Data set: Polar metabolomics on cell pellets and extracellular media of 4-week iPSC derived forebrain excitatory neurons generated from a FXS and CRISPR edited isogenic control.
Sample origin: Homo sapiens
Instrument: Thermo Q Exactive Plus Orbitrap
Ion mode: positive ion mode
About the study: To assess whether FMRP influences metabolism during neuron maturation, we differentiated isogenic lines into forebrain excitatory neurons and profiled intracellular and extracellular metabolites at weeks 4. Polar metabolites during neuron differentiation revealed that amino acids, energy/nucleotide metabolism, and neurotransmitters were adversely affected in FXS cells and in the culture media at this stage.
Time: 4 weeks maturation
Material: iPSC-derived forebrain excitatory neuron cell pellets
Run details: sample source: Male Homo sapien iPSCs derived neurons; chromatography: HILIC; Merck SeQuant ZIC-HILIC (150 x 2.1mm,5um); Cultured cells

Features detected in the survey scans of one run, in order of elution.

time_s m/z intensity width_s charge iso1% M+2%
99 135.067 1.3e5 17 - - -
99 123.092 1.2e5 20 - - -
99 85.040 1.1e5 17 - - -
99 191.093 1.0e5 16 - - -
99 165.114 9.3e4 16 - - -
99 202.109 9.2e4 26 - - -
99 146.118 9.2e4 16 - - -
99 189.114 8.8e4 7 - - -
99 117.066 8.7e4 16 - - -
99 115.123 8.3e4 29 - - -
99 178.098 7.9e4 19 - - -
99 99.067 7.8e4 17 - - -
99 170.093 7.6e4 23 - - -
99 141.077 7.3e4 22 - - -
99 162.103 7.1e4 20 - - -
99 161.082 7.1e4 16 - - -
99 123.075 6.9e4 17 - - -
99 214.144 6.7e4 26 - - -
99 180.113 6.6e4 23 - - -
99 144.077 6.5e4 19 - - -
99 111.067 6.3e4 14 - - -
99 113.083 6.2e4 17 - - -
99 174.113 6.0e4 26 - - -
99 142.159 5.6e4 32 - - -
99 176.082 4.8e4 20 - - -
99 185.129 4.5e4 13 - - -
99 242.284 4.2e4 19 - - -
99 214.108 4.0e4 20 - - -
99 232.119 4.0e4 17 - - -
99 119.061 3.9e4 14 - - -
99 286.238 3.7e4 52 - - -
99 156.175 3.6e4 28 - - -
99 376.306 3.2e4 17 - - -
99 125.060 2.8e4 16 - - -
101 109.077 2.5e5 33 - - -
101 175.098 1.7e5 20 - - -
101 126.103 1.5e5 19 - - -
101 141.102 9.5e4 35 - - -
101 207.124 5.6e4 27 - - -
101 135.092 4.2e4 13 - - -
